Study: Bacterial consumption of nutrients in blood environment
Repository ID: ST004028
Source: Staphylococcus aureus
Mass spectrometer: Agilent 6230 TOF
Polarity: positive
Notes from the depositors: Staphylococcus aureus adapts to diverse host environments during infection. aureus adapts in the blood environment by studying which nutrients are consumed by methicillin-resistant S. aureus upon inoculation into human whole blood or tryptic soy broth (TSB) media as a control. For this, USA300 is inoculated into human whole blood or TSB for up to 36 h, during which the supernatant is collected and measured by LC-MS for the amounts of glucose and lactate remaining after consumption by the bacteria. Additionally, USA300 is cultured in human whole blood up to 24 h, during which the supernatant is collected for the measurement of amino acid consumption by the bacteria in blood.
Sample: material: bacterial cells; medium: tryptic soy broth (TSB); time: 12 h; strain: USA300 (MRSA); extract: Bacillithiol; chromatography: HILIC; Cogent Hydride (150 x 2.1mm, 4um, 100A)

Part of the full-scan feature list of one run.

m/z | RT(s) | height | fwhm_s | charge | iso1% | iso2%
108.077 | 573 | 8.3e3 | 17 | - | - | -
145.132 | 573 | 5.9e3 | 8 | - | - | -
441.239 | 573 | 5.7e3 | 48 | - | - | -
133.128 | 574 | 1.3e4 | 11 | - | - | -
158.156 | 574 | 1.2e4 | 72 | - | - | -
203.156 | 574 | 1.1e4 | 11 | - | - | -
397.249 | 574 | 9.1e3 | 8 | - | - | -
145.107 | 574 | 7.9e3 | 6 | - | - | -
228.142 | 575 | 1.8e4 | 61 | - | - | -
74.061 | 575 | 1.6e4 | 70 | - | - | -
202.220 | 575 | 9.2e3 | 43 | - | - | -
552.286 | 575 | 7.7e3 | 47 | - | - | -
271.171 | 575 | 7.1e3 | 12 | - | - | -
448.261 | 576 | 1.2e4 | 117 | - | - | -
624.339 | 576 | 1.0e4 | 112 | - | - | -
256.053 | 576 | 1.0e4 | 65 | - | - | -
438.385 | 576 | 9.6e3 | 149 | - | - | -
98.096 | 576 | 9.1e3 | 28 | - | - | -
149.126 | 576 | 6.8e3 | 18 | - | - | -
678.321 | 576 | 6.4e3 | 38 | - | - | -
586.278 | 576 | 6.3e3 | 75 | - | - | -
299.064 | 577 | 1.3e4 | 6 | - | - | -
578.391 | 577 | 6.4e3 | 185 | - | - | -
264.198 | 578 | 1.5e4 | 37 | - | - | -
148.120 | 578 | 1.4e4 | 56 | - | - | -
234.187 | 578 | 1.1e4 | 18 | - | - | -
940.395 | 578 | 6.6e3 | 44 | 1 | 70 | -
264.116 | 578 | 6.1e3 | 11 | - | - | -
195.123 | 578 | 6.0e3 | 23 | - | - | -
283.090 | 579 | 4.8e4 | 5 | - | - | -
676.600 | 579 | 1.1e4 | 41 | 1 | 50 | -
222.161 | 579 | 8.4e3 | 28 | - | - | -
254.167 | 580 | 3.1e4 | 14 | 1 | 18 | -
488.204 | 580 | 1.8e4 | 40 | - | - | -
162.146 | 580 | 7.9e3 | 17 | - | - | -
399.253 | 580 | 7.7e3 | 39 | - | - | -
218.156 | 580 | 6.8e3 | 37 | - | - | -
505.198 | 580 | 6.4e3 | 60 | - | - | -
457.348 | 580 | 6.3e3 | 14 | - | - | -
380.344 | 580 | 6.2e3 | 133 | - | - | -
184.098 | 581 | 1.8e4 | 42 | - | - | -
186.116 | 581 | 1.5e4 | 60 | - | - | -
301.180 | 581 | 1.3e4 | 12 | - | - | -
393.215 | 581 | 8.2e3 | 25 | - | - | -
286.180 | 581 | 7.6e3 | 35 | - | - | -
284.186 | 581 | 6.7e3 | 12 | - | - | -
215.138 | 581 | 6.5e3 | 24 | - | - | -
523.414 | 582 | 1.7e4 | 49 | - | - | -
116.113 | 582 | 1.1e4 | 25 | - | - | -
524.403 | 582 | 8.1e3 | 21 | - | - | -
263.184 | 582 | 5.9e3 | 25 | - | - | -
88.110 | 583 | 2.3e4 | 73 | - | - | -
674.326 | 583 | 6.8e3 | 76 | - | - | -
329.278 | 583 | 6.6e3 | 10 | - | - | -
808.693 | 583 | 6.5e3 | 29 | - | - | -
295.212 | 583 | 6.4e3 | 4 | - | - | -
515.172 | 583 | 5.8e3 | 17 | - | - | -
277.069 | 584 | 4.2e4 | 26 | 1 | 13 | -
206.134 | 584 | 3.0e4 | 25 | - | - | -
171.189 | 584 | 1.5e4 | 130 | - | - | -
321.147 | 584 | 1.0e4 | 49 | - | - | -
203.108 | 584 | 9.4e3 | 12 | - | - | -
248.184 | 585 | 1.3e4 | 14 | - | - | -
369.252 | 585 | 1.2e4 | 67 | - | - | -
96.078 | 585 | 1.1e4 | 58 | - | - | -
182.167 | 585 | 1.1e4 | 4 | - | - | -
619.150 | 585 | 6.6e3 | 26 | - | - | -
541.248 | 586 | 1.5e4 | 69 | 1 | 35 | -
382.185 | 586 | 8.4e3 | 9 | - | - | -
370.226 | 586 | 8.2e3 | 72 | - | - | -
861.191 | 586 | 6.6e3 | 32 | - | - | -
142.132 | 587 | 1.2e4 | 26 | - | - | -
399.202 | 587 | 9.4e3 | 66 | - | - | -
715.310 | 587 | 8.8e3 | 23 | - | - | -
413.328 | 587 | 6.9e3 | 28 | - | - | -
87.056 | 587 | 6.3e3 | 53 | - | - | -
520.350 | 587 | 6.2e3 | 70 | - | - | -
579.133 | 587 | 6.2e3 | 61 | - | - | -
83.058 | 588 | 1.9e4 | 64 | - | - | -
601.115 | 588 | 1.2e4 | 67 | - | - | -
544.162 | 588 | 7.5e3 | 50 | 1 | 55 | -
364.244 | 588 | 6.1e3 | 14 | - | - | -
603.114 | 588 | 5.8e3 | 35 | - | - | -
352.206 | 589 | 4.4e4 | 15 | - | - | -
737.289 | 589 | 2.4e4 | 22 | 1 | 33 | 22
759.271 | 589 | 2.1e4 | 24 | 1 | 34 | 28
781.252 | 589 | 1.7e4 | 26 | 1 | 36 | 24
128.107 | 589 | 1.4e4 | 148 | - | - | -
312.119 | 589 | 8.0e3 | 64 | - | - | -
186.225 | 590 | 3.3e4 | 161 | - | - | -
412.223 | 590 | 2.6e4 | 17 | 1 | 32 | -
200.131 | 590 | 1.5e4 | 61 | - | - | -
349.189 | 590 | 1.3e4 | 146 | - | - | -
479.211 | 590 | 1.1e4 | 14 | - | - | -
331.215 | 590 | 9.2e3 | 17 | - | - | -
705.273 | 590 | 8.0e3 | 64 | - | - | -
479.259 | 590 | 7.0e3 | 14 | - | - | -
311.125 | 590 | 6.6e3 | 7 | - | - | -
437.243 | 590 | 6.4e3 | 46 | - | - | -
295.145 | 591 | 5.0e4 | 13 | - | - | -
